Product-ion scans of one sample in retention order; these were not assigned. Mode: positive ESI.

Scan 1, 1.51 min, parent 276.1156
large: 98.930 / 116.946 / 132.922 / 134.959 / 144.047 / 146.025 / 150.934 / 152.974 / 159.056 / 170.027 / 173.954 / 188.042 / 189.046 / 191.946.

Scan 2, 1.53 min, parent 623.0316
large: 393.960 / 413.967 / 415.962 / 455.980 / 475.987 / 477.983 / 540.002 / 558.014 / 623.032. small: 289.926 / 331.940 / 351.946 / 457.975 / 541.006.

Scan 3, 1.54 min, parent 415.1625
large: 102.011 / 120.041 / 134.059 / 149.027 / 162.058 / 166.054 / 207.086 / 253.096 / 277.101 / 295.112 / 331.114. small: 136.038 / 167.058 / 254.102.

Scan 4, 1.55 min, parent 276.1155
large: 98.931 / 116.945 / 132.921 / 134.959 / 144.044 / 146.024 / 150.936 / 158.964 / 188.042 / 189.044. small: 152.974 / 159.056 / 173.952 / 191.941.

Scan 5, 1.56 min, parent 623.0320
large: 393.960 / 413.969 / 415.965 / 455.980 / 475.988 / 477.984 / 540.002 / 541.004 / 558.015 / 623.032. small: 289.924 / 331.940 / 351.948 / 457.975.

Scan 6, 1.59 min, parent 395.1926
large: 86.049 / 116.030 / 129.064 / 132.065 / 150.057 / 187.116 / 198.084 / 215.115 / 216.098 / 233.126 / 257.128 / 275.141 / 309.165 / 357.189.

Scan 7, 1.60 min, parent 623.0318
large: 393.960 / 413.969 / 415.964 / 455.981 / 475.987 / 477.983 / 540.003 / 558.014 / 623.032. small: 331.939 / 351.946 / 353.942 / 457.976 / 541.003.

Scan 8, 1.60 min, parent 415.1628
large: 102.011 / 120.041 / 121.046 / 134.059 / 149.026 / 162.058 / 166.054 / 207.086 / 215.115 / 253.098 / 264.101 / 295.112 / 331.115. small: 208.072.

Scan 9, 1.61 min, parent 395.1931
large: 86.049 / 98.015 / 116.030 / 120.041 / 132.064 / 138.018 / 150.058 / 187.118 / 211.119 / 216.097 / 233.126 / 257.128 / 275.140 / 309.166.

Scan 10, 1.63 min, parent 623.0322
large: 393.960 / 413.968 / 415.964 / 455.980 / 475.988 / 477.984 / 540.003 / 558.015 / 623.032. small: 289.924 / 331.940 / 351.945 / 457.976 / 541.005.

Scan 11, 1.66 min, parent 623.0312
large: 393.960 / 413.967 / 415.964 / 455.979 / 475.987 / 477.984 / 540.003 / 541.005 / 558.014 / 623.031. small: 289.927 / 331.939 / 351.948 / 457.978.

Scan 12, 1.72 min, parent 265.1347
large: 103.010 / 120.041 / 121.044. small: 162.989.

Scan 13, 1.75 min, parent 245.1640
large: 69.018 / 70.014 / 86.049 / 200.953. small: 98.931 / 100.965 / 116.943 / 118.979 / 119.981 / 132.063 / 136.993 / 162.986 / 180.996 / 200.988.

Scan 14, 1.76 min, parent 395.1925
large: 86.049 / 98.015 / 116.029 / 120.041 / 128.068 / 132.065 / 150.056 / 187.114 / 216.094 / 233.126 / 257.128 / 275.139 / 309.164 / 311.145.

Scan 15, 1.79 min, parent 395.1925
large: 86.048 / 116.030 / 120.040 / 128.068 / 132.064 / 169.101 / 211.118 / 230.113 / 233.124 / 257.131 / 275.142. small: 129.072 / 187.114 / 309.166.

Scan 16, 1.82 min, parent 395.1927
large: 86.049 / 116.029 / 128.068 / 132.065 / 230.115 / 233.127 / 257.130 / 275.140 / 311.146. small: 120.039 / 211.120 / 212.102 / 215.113 / 229.130.

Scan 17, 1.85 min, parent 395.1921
large: 86.049 / 116.029 / 128.068 / 129.071 / 132.064 / 230.114 / 233.126 / 275.142 / 311.143. small: 84.979 / 98.015 / 211.118 / 229.131 / 257.128.

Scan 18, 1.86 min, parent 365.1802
large: 86.013 / 86.048 / 122.019 / 128.068 / 132.064 / 152.038 / 157.100 / 170.049 / 174.083 / 188.061 / 203.112 / 230.114 / 245.127 / 281.132.

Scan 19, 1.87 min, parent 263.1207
large: 70.013 / 86.049 / 98.931 / 99.934 / 104.010 / 116.943 / 120.041 / 132.041 / 134.959 / 181.000 / 188.043. small: 100.929 / 100.963 / 146.025.

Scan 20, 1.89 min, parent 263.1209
large: 70.014 / 83.995 / 98.930 / 99.935 / 102.926 / 104.009 / 110.029 / 120.040 / 134.960 / 162.986 / 180.998 / 188.042. small: 116.945 / 152.973.

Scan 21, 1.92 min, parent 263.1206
large: 83.996 / 86.049 / 98.931 / 103.010 / 104.009 / 116.945 / 120.041 / 134.959 / 152.972 / 162.984 / 169.104 / 180.999. small: 146.023 / 188.041.

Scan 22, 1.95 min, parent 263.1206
large: 70.013 / 72.028 / 91.007 / 98.931 / 99.934 / 104.009 / 116.946 / 120.040 / 162.984 / 188.042 / 200.953. small: 86.050 / 134.958 / 180.999.

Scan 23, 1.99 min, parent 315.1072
large: 98.930 / 104.990 / 149.025. small: 86.050 / 116.030 / 116.945 / 120.041 / 150.030 / 162.098 / 194.974 / 233.105 / 274.959 / 292.973.

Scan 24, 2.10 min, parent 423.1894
large: 86.049 / 98.015 / 126.016 / 132.065 / 136.039 / 144.030 / 193.105 / 197.101 / 221.103 / 239.116 / 243.111 / 267.115 / 285.124 / 319.046.

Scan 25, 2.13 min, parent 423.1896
large: 83.996 / 86.050 / 98.015 / 126.016 / 132.064 / 136.039 / 144.030 / 193.107 / 197.101 / 221.102 / 239.117 / 243.112 / 285.126 / 339.143.

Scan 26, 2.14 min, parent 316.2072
large: 72.030 / 104.991 / 149.025 / 171.118 / 173.098 / 217.130 / 292.967. small: 84.030 / 86.049 / 98.932 / 116.030 / 150.027 / 172.122 / 188.041.

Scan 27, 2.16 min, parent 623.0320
large: 393.960 / 413.968 / 415.963 / 455.980 / 475.987 / 477.984 / 540.003 / 558.013 / 623.032. small: 289.925 / 331.938 / 351.946 / 457.975 / 541.003.

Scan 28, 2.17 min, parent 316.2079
large: 72.030 / 104.990 / 149.025 / 171.118 / 199.117 / 217.129 / 292.968. small: 86.050 / 98.929 / 110.029 / 116.029 / 118.046 / 150.027 / 173.096.

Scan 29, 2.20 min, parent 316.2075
large: 72.029 / 86.049 / 98.930 / 104.991 / 149.025 / 150.029 / 171.118 / 217.131. small: 105.994 / 116.944 / 130.025 / 172.120 / 173.097 / 292.970.

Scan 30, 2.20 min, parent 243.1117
large: 83.996 / 86.048 / 98.930 / 116.945 / 129.027 / 134.959 / 197.099 / 200.989. small: 152.073 / 152.973 / 169.105 / 176.951 / 185.967 / 198.962.

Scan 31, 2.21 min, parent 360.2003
large: 70.013 / 83.997 / 86.049 / 102.011 / 104.991 / 129.029 / 163.042 / 170.086 / 197.101 / 199.080 / 215.114. small: 198.102 / 216.117 / 292.970.

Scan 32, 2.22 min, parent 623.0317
large: 393.961 / 413.968 / 415.964 / 455.981 / 475.987 / 477.983 / 540.002 / 558.015 / 623.032. small: 289.924 / 331.939 / 351.947 / 353.941 / 541.006.

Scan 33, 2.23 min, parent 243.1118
large: 83.996 / 86.048 / 98.931 / 116.945 / 132.066 / 134.958 / 197.101. small: 85.000 / 96.037 / 129.027 / 152.070 / 182.977 / 200.955 / 200.990.

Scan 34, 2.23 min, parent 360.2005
large: 83.996 / 86.049 / 102.011 / 104.990 / 129.028 / 170.086 / 197.101 / 198.103 / 215.114 / 216.118. small: 70.012 / 118.046 / 185.134 / 317.083.

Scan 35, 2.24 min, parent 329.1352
large: 120.041 / 136.039 / 149.025. small: 86.049 / 103.010 / 104.990 / 121.044 / 165.022.

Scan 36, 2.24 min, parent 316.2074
large: 72.029 / 86.049 / 104.990 / 130.027 / 149.024 / 150.029 / 171.117 / 173.098. small: 98.932 / 116.945 / 120.041 / 159.059 / 159.080 / 292.966.

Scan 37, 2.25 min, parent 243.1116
large: 83.996 / 86.049 / 98.931 / 116.945 / 132.064 / 134.959 / 152.972 / 197.101. small: 69.017 / 118.978 / 129.029 / 141.031 / 200.954 / 200.992.

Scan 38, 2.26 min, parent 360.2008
large: 83.996 / 86.049 / 102.011 / 129.027 / 170.087 / 197.101 / 215.113 / 216.117. small: 72.031 / 104.990 / 118.045 / 158.063 / 163.042 / 198.102.

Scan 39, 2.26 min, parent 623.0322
large: 393.960 / 413.967 / 415.963 / 455.981 / 475.986 / 477.983 / 540.003 / 558.014 / 623.031. small: 289.926 / 331.939 / 351.947 / 457.975 / 541.004.

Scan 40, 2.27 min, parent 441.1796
large: 70.013 / 84.033 / 112.034 / 196.068 / 214.082 / 232.094 / 279.116 / 321.130 / 405.157 / 406.158. small: 113.037 / 224.066 / 280.121 / 322.131.

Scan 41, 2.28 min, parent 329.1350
large: 103.010 / 120.041 / 136.039 / 149.024. small: 86.051 / 104.990 / 121.045 / 123.005 / 165.023 / 182.052.

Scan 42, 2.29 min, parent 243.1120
large: 83.996 / 86.049 / 98.931 / 116.945 / 134.959 / 197.102. small: 69.018 / 84.032 / 85.001 / 87.052 / 129.030 / 132.065 / 152.971 / 200.991.

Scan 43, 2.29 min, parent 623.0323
large: 393.960 / 413.967 / 415.963 / 455.980 / 475.988 / 477.983 / 540.003 / 541.006 / 558.014 / 623.032. small: 289.926 / 331.939 / 351.946 / 457.976.

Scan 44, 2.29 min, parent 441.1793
large: 84.032 / 112.034 / 196.068 / 214.081 / 232.095 / 279.116 / 321.130 / 405.155. small: 113.037 / 142.051 / 224.065 / 245.092 / 322.132 / 406.160.

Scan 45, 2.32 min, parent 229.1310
large: 70.014 / 72.030 / 86.050 / 104.991. small: 98.015 / 125.031 / 132.926 / 134.959 / 143.038 / 150.935 / 154.018.

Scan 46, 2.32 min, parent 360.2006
large: 70.013 / 83.997 / 86.049 / 102.012 / 104.991 / 129.027 / 130.013 / 158.063 / 170.085 / 183.082 / 197.101 / 199.083 / 201.095 / 215.114.

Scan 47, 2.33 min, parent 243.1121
large: 83.996 / 86.049 / 98.930 / 116.945 / 134.958 / 152.972 / 185.967 / 197.102. small: 70.013 / 129.028 / 152.073 / 176.949 / 200.954 / 200.991.

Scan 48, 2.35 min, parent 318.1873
large: 72.030 / 114.050 / 159.080. small: 86.049 / 87.008 / 160.083 / 173.097.

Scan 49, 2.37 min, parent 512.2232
large: 84.033 / 116.030 / 120.039 / 129.065 / 136.039 / 173.098 / 197.100 / 200.065 / 201.096 / 215.113 / 216.121 / 237.098 / 243.114 / 249.102.

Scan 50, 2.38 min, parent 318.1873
large: 72.030 / 86.049 / 114.050 / 159.080 / 173.098. small: 87.008 / 160.082.

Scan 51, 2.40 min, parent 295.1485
large: 91.008 / 119.009 / 120.040 / 136.039. small: 86.048 / 98.932 / 110.030 / 116.945 / 132.064 / 137.040.

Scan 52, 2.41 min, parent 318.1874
large: 72.030 / 86.049 / 114.050 / 159.080 / 173.098. small: 87.009 / 120.039 / 128.069 / 132.065 / 150.030 / 160.084 / 174.099 / 187.078.

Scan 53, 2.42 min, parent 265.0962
large: 103.011 / 116.030 / 120.041 / 121.044. small: 70.013 / 84.031 / 86.051 / 98.936 / 156.043 / 175.996.

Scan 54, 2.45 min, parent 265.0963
large: 70.013 / 116.029 / 120.040. small: 84.034 / 86.049 / 103.011 / 121.044 / 162.985 / 166.052.

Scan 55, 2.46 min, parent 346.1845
large: 72.030 / 86.049 / 132.064 / 136.037 / 141.066 / 142.050 / 169.066 / 187.079 / 201.095 / 247.106. small: 127.048 / 152.037 / 166.054 / 229.095.

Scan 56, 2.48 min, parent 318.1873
large: 72.030 / 86.049 / 114.050 / 159.080 / 173.097. small: 87.007 / 132.063 / 149.025 / 160.082 / 187.080.

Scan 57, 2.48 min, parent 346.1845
large: 72.030 / 86.049 / 127.048 / 132.064 / 136.040 / 141.066 / 142.050 / 166.055 / 169.065 / 187.078 / 201.096 / 247.107. small: 87.993 / 215.078.

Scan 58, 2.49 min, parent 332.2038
large: 86.049 / 104.989 / 120.040 / 129.063 / 136.038 / 137.043 / 142.086 / 149.025 / 150.029 / 173.098 / 187.113 / 219.109. small: 91.008 / 118.046.

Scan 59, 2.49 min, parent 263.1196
large: 70.014 / 72.030 / 98.931 / 103.010 / 110.030 / 116.030 / 120.041 / 134.960 / 195.006. small: 84.032 / 86.049 / 100.926 / 120.937 / 162.988.

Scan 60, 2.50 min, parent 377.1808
large: 70.013 / 84.033 / 112.034 / 142.051 / 196.069 / 214.082 / 215.114 / 232.095 / 257.129 / 341.158. small: 113.037 / 224.068 / 233.098 / 342.158.

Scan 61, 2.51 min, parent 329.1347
large: 91.008 / 119.008 / 120.040 / 136.039 / 149.024. small: 84.033 / 86.049 / 137.042 / 166.054 / 229.130.

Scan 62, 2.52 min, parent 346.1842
large: 72.030 / 84.032 / 86.049 / 132.064 / 136.040 / 141.065 / 142.050 / 169.066 / 187.079 / 201.096 / 212.065 / 215.077 / 229.093 / 247.108.

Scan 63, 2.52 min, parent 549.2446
large: 110.028 / 116.030 / 130.012 / 157.028 / 175.042 / 185.027 / 201.097 / 203.039 / 203.075 / 239.089 / 242.055 / 252.088 / 353.142 / 452.220.

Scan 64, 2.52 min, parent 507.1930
large: 136.039 / 178.056 / 179.060 / 387.145. small: 114.050 / 121.024 / 137.041 / 150.056 / 160.043 / 182.051 / 280.099 / 345.133 / 423.147 / 424.199.

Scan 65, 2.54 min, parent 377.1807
large: 70.014 / 84.033 / 112.034 / 114.049 / 142.051 / 196.068 / 214.082 / 215.114 / 232.095 / 257.129 / 341.157. small: 113.038 / 216.098 / 342.162.

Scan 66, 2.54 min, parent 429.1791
large: 105.027 / 120.040 / 134.058 / 144.043 / 162.058 / 163.062 / 264.103 / 309.128 / 345.131. small: 84.032 / 86.049 / 116.028 / 187.078 / 198.065.

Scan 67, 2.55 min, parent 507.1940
large: 86.049 / 120.040 / 121.025 / 136.039 / 178.056 / 179.061 / 280.097 / 345.131 / 387.143 / 423.145. small: 137.042 / 150.056 / 160.041 / 182.052.

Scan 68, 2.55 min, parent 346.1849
large: 72.030 / 86.049 / 110.029 / 127.050 / 132.063 / 136.040 / 141.066 / 142.051 / 170.049 / 187.078 / 201.097 / 215.079 / 247.110. small: 166.052.

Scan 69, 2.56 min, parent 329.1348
large: 119.008 / 120.040 / 136.038 / 137.041 / 149.025 / 229.130. small: 70.012 / 84.033 / 86.048 / 91.008 / 104.990 / 169.100 / 183.120 / 230.136.

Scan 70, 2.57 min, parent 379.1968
large: 114.050 / 216.098 / 259.145. small: 72.029 / 86.049 / 115.054 / 150.056 / 156.032 / 160.063 / 180.073 / 198.085 / 213.135 / 217.129 / 295.148.

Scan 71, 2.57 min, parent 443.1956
large: 121.025 / 136.039 / 178.056 / 179.059 / 323.145. small: 137.041 / 149.025 / 150.056 / 160.043 / 264.105 / 280.100 / 281.131 / 324.149 / 359.148.

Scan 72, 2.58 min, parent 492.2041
large: 70.013 / 86.049 / 120.041 / 136.040 / 143.009 / 183.119 / 184.043 / 185.027 / 201.096 / 202.056 / 230.054 / 245.093 / 263.120 / 264.122.

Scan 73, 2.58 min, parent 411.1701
large: 98.016 / 104.009 / 120.040 / 146.028 / 248.073 / 249.106 / 291.120. small: 86.048 / 114.051 / 147.031 / 200.065 / 201.097 / 230.062 / 327.124.

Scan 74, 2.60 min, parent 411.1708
large: 86.049 / 98.016 / 114.050 / 120.040 / 136.040 / 146.028 / 200.063 / 243.110 / 249.104 / 291.121 / 327.126. small: 104.010 / 230.062 / 248.074.

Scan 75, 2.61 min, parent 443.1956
large: 121.025 / 136.038 / 178.056 / 179.059 / 280.100 / 323.147. small: 86.050 / 137.043 / 150.056 / 160.042 / 213.061 / 229.132 / 281.131 / 359.149.

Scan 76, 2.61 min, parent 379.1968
large: 72.029 / 86.049 / 114.050 / 120.040 / 216.097 / 217.129 / 259.145. small: 150.056 / 160.063 / 166.054 / 198.086 / 217.103 / 292.968 / 295.149.

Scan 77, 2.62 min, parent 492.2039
large: 70.013 / 86.049 / 120.039 / 166.054 / 185.028 / 201.096 / 245.092 / 263.119 / 264.123. small: 129.062 / 202.056 / 217.108 / 229.096 / 243.110.

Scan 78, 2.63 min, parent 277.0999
large: 83.996 / 98.931 / 116.945 / 120.041. small: 103.011 / 121.044 / 134.959 / 150.934 / 166.054 / 186.065.

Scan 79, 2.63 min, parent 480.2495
large: 72.029 / 86.049 / 102.012 / 136.040 / 159.080 / 166.054 / 183.083 / 187.078 / 201.096 / 202.100 / 204.061 / 229.095 / 237.099 / 285.126.

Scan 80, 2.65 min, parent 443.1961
large: 86.048 / 120.041 / 129.063 / 136.039 / 178.057 / 185.062 / 213.060 / 229.134 / 383.133 / 401.148. small: 110.026 / 245.091 / 299.120 / 337.127.

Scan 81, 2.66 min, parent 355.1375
large: 70.013 / 96.983 / 112.981 / 166.054 / 210.050 / 311.145. small: 120.040 / 122.058 / 148.042 / 164.038 / 167.057 / 192.037 / 211.052 / 265.134.

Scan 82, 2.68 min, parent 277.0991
large: 83.997 / 98.931 / 116.947 / 120.040 / 134.958. small: 103.010 / 121.042 / 131.010 / 132.921 / 150.934 / 152.975 / 158.965 / 166.052 / 194.990.

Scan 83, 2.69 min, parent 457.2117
large: 86.049 / 128.068 / 182.051 / 230.114 / 337.163 / 373.165. small: 120.040 / 129.071 / 136.039 / 164.075 / 165.022 / 224.067 / 295.148 / 338.166.

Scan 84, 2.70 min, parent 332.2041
large: 86.049 / 104.990 / 128.069 / 149.025 / 173.098. small: 105.023 / 132.065 / 150.028 / 174.102 / 201.097.

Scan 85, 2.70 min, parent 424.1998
large: 136.039 / 197.102 / 243.112 / 265.098. small: 83.996 / 86.049 / 91.007 / 102.011 / 119.008 / 132.064 / 137.041 / 293.096.

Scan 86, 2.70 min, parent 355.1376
large: 96.983 / 120.039 / 166.054 / 167.058 / 210.051 / 311.145. small: 70.013 / 86.051 / 112.981 / 164.038 / 168.071 / 192.037 / 211.054 / 265.135.

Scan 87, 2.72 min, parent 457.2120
large: 86.049 / 128.069 / 136.038 / 182.053 / 229.129 / 230.114 / 337.163. small: 129.071 / 164.074 / 183.084 / 201.096 / 224.064 / 295.150 / 373.169.

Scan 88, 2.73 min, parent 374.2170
large: 83.997 / 84.034 / 86.049 / 102.011 / 129.024 / 132.063 / 149.025 / 170.085 / 197.102 / 215.114 / 216.115 / 243.112. small: 148.025 / 198.104.

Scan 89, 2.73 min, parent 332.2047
large: 86.049 / 104.990 / 128.068 / 149.025 / 173.098. small: 105.994 / 120.041 / 132.064 / 136.039 / 150.030 / 174.101 / 188.043.

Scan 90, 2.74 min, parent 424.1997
large: 136.039 / 197.102 / 243.111 / 265.099. small: 83.996 / 86.048 / 91.007 / 119.009 / 120.040 / 132.065 / 137.042 / 166.055 / 289.087 / 293.099.

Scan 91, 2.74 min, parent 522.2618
large: 86.049 / 114.050 / 128.068 / 148.026 / 185.136 / 198.085 / 213.134 / 227.151 / 230.115 / 247.107 / 248.127 / 255.150 / 311.181 / 402.214.

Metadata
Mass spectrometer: impact HD
Preparation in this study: Culture extracts by C18 SPE, resuspended in 80% methanol with amitriptyline standard; UltiMate 3000 UPLC, Kinetex C18 column (50x2.1 mm), Maxis Q-TOF, ESI positive, 5-100% acetonitrile gradient.
Setting: growth temperature 30 C
Run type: medium control
Extract: water
Medium: DSMZ medium 830
Data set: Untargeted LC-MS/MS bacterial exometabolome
